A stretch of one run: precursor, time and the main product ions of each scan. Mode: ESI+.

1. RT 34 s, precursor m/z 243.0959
100.075 11
101.059 4
109.038 7
110.023 11
117.056 6
124.039 6
127.051 100
128.051 7
134.062 4
196.066 5

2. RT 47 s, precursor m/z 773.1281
91.054 5
117.069 11
118.075 6
152.108 100
153.113 12
622.032 20

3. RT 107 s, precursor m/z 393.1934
146.060 38
172.080 11
231.112 22
275.083 21
288.090 37
289.098 14
302.106 19
305.123 12
317.129 100
376.164 34

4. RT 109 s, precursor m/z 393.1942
146.061 51
231.117 14
275.079 18
276.089 11
288.090 41
289.095 17
302.106 23
317.128 100
318.134 19
376.165 30

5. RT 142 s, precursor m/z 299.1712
84.080 6
131.004 5
135.078 5
153.102 8
171.113 15
197.130 10
213.134 6
297.144 5
297.180 13
299.171 100

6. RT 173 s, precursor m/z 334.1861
134.098 7
136.076 7
172.112 16
186.129 13
210.148 11
214.161 14
228.160 21
232.170 14
252.158 10
332.223 100

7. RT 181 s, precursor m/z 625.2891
140.072 6
148.077 6
182.081 4
287.141 10
475.999 3
477.991 5
540.008 15
558.018 5
622.032 100
623.034 25

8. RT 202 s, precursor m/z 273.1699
91.053 9
93.073 8
107.051 22
121.066 18
123.083 7
135.046 10
165.071 15
187.078 7
229.085 7
273.170 100

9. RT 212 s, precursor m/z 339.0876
124.079 11
136.077 41
161.099 5
164.073 100
165.076 11
182.083 17
220.137 5
337.124 5
337.166 5
339.083 6

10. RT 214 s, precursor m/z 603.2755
227.062 21
245.073 39
246.076 4
263.084 60
264.087 6
281.095 4
415.169 100
416.172 20
417.174 4
433.178 6

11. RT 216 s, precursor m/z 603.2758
227.063 22
245.072 41
246.076 3
263.084 55
264.088 6
281.094 5
415.168 100
416.172 22
417.174 5
433.181 5

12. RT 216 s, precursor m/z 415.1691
153.024 6
209.051 20
227.062 61
228.066 7
245.073 100
246.078 13
247.078 6
263.084 77
264.086 7
413.262 8

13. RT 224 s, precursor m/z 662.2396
267.105 23
268.109 4
285.116 3
295.101 100
296.104 21
313.111 11

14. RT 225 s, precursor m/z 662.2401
249.095 3
267.106 25
268.109 4
295.101 100
296.104 20
297.106 3
313.112 10

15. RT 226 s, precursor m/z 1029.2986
369.070 30
370.074 7
375.086 5
387.081 100
388.084 18
389.081 5
699.185 96
700.190 39
701.186 8

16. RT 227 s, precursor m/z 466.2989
110.072 60
111.079 6
133.067 8
156.079 100
157.084 10
343.089 6
420.286 8
448.297 5
464.289 6
466.298 52

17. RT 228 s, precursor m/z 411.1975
145.031 60
147.047 42
149.064 9
177.057 100
178.061 12
235.147 9
343.093 8
387.084 10
408.280 15
409.283 9

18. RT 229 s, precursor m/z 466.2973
95.062 5
102.094 7
110.073 53
111.077 7
133.068 7
156.080 100
157.080 8
267.122 4
420.291 10
466.298 67

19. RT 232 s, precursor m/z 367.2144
109.068 7
111.045 10
121.104 8
152.074 21
157.104 8
166.088 11
194.085 37
265.151 7
365.198 36
367.213 100

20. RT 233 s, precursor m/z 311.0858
92.051 13
108.046 38
154.064 10
155.071 6
156.014 36
156.079 100
173.061 9
218.026 9
245.107 11
311.085 16

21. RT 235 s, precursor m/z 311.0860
92.051 17
108.047 42
154.064 12
156.014 35
156.080 100
157.082 7
173.061 10
218.027 8
245.107 11
311.085 12

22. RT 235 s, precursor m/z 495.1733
251.073 7
381.118 6
395.136 12
413.145 24
414.149 7
423.130 100
424.133 25
441.139 9
459.155 8
493.309 6

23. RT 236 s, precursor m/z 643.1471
156.079 5
311.086 35
333.068 100
334.069 12
357.150 5
369.231 7
383.178 5
385.197 17
386.196 5
403.205 5

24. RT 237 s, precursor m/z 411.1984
117.036 6
145.031 33
147.047 61
149.061 7
177.058 100
178.061 15
218.122 5
235.147 9
265.159 8
408.283 7

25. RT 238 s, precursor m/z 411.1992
117.036 4
119.051 6
145.031 41
147.047 49
148.049 6
177.058 100
178.062 7
235.147 7
248.133 5
265.162 8

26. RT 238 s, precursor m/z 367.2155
133.099 4
136.080 4
146.064 9
147.084 3
165.052 5
318.059 3
332.230 4
347.193 4
365.197 7
367.216 100

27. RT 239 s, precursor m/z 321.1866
83.088 15
108.083 91
126.094 37
136.078 71
150.094 100
151.097 13
168.105 69
178.090 35
196.101 25
233.169 11

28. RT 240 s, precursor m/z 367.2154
93.074 4
105.073 2
119.088 3
146.063 4
148.083 2
159.080 3
319.063 3
365.198 13
365.256 3
367.216 100

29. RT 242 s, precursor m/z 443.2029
145.030 13
160.100 30
177.058 39
223.067 14
241.080 63
242.086 10
259.090 100
277.101 65
278.104 15
302.201 13

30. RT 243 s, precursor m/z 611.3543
301.159 20
343.172 12
344.178 53
345.184 15
367.213 15
468.257 100
469.261 31
593.344 77
594.344 35
611.351 12

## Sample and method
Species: Ceratotherium simum simum
Instrument: maXis
Preparation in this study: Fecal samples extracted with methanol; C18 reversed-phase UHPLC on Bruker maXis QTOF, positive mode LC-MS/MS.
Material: feces
Method: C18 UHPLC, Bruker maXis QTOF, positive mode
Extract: methanol
Title: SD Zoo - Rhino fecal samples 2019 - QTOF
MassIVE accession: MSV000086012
